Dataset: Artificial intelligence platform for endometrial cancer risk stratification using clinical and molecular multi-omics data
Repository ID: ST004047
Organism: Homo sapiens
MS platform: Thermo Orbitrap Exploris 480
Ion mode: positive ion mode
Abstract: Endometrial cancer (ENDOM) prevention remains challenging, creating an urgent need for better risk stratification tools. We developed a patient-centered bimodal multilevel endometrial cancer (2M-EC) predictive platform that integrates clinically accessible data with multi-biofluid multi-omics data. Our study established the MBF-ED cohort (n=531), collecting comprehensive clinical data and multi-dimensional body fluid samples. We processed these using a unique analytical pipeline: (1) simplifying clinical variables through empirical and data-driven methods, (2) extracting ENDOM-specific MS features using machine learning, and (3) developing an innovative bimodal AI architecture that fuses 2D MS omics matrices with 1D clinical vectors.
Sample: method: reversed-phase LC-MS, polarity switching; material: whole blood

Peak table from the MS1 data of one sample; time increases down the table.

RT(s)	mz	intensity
636	87.064	5.7e6
636	820.526	3.5e6
636	927.711	1.7e6
636	132.146	9.0e5
636	99.965	8.4e5
636	101.523	4.5e5
637	87.176	1.5e6
637	98.097	1.4e6
638	790.573	3.4e6
638	782.663	2.1e6
638	820.583	1.9e6
638	115.123	9.5e5
639	89.109	5.8e5
639	842.627	1.5e6
639	746.564	1.2e6
639	102.135	1.1e6
639	195.644	4.4e5
640	144.175	1.8e6
640	160.170	6.2e5
640	766.574	2.7e6
640	132.132	2.3e6
641	133.135	1.6e6
641	87.092	1.1e6
641	703.571	8.5e5
641	768.585	8.0e5
641	747.571	5.5e5
642	116.143	4.2e6
642	130.159	1.8e6
642	134.100	7.1e5
642	605.550	5.5e5
642	841.625	5.9e6
642	101.120	4.9e6
642	114.128	4.7e6
642	277.285	3.0e6
642	772.621	3.0e6
642	144.138	2.6e6
642	866.637	2.1e6
642	115.136	1.4e6
642	131.154	1.2e6
642	126.128	1.0e6
642	83.086	6.7e5
643	767.577	1.3e6
643	105.110	1.2e6
643	289.285	9.8e5
643	836.606	6.0e5
644	74.097	4.2e6
644	101.107	2.1e6
644	275.270	1.8e6
644	746.605	1.6e6
644	798.637	1.1e6
644	676.547	5.2e5
644	93.403	4.1e5
644	117.139	3.9e6
644	87.100	3.5e6
644	117.102	2.4e6
644	133.145	9.2e5
644	134.144	6.5e5
645	119.120	1.6e6
645	93.037	1.2e6
645	603.535	8.2e5
646	350.015	2.4e6
646	81.070	8.5e5
646	221.223	3.5e6
646	349.018	2.5e6
646	80.050	1.6e6
646	135.084	1.5e6
647	371.997	1.2e6
647	889.532	1.0e6
647	627.534	6.7e5
648	828.551	2.1e6
648	830.566	2.1e6
648	760.584	2.1e6
648	359.044	1.9e6
648	107.967	1.7e6
648	368.003	7.7e5
648	393.979	6.1e5
648	546.353	5.5e6
648	758.568	3.9e6
648	84.081	3.7e6
648	508.003	3.1e6
648	337.062	3.0e6
648	786.600	1.8e6
648	346.021	1.5e6
648	510.356	7.8e5
648	573.949	7.7e5
648	389.985	5.0e5
649	544.338	3.4e6
649	529.985	2.4e6
649	542.322	2.2e6
649	164.921	2.0e6
649	459.248	1.8e6
649	551.967	1.3e6
649	254.983	1.1e6
649	568.339	6.8e5
649	482.324	5.9e5
649	382.441	5.5e5
649	172.980	5.5e5
650	494.324	7.6e5
650	228.984	1.4e6
650	246.924	4.5e5
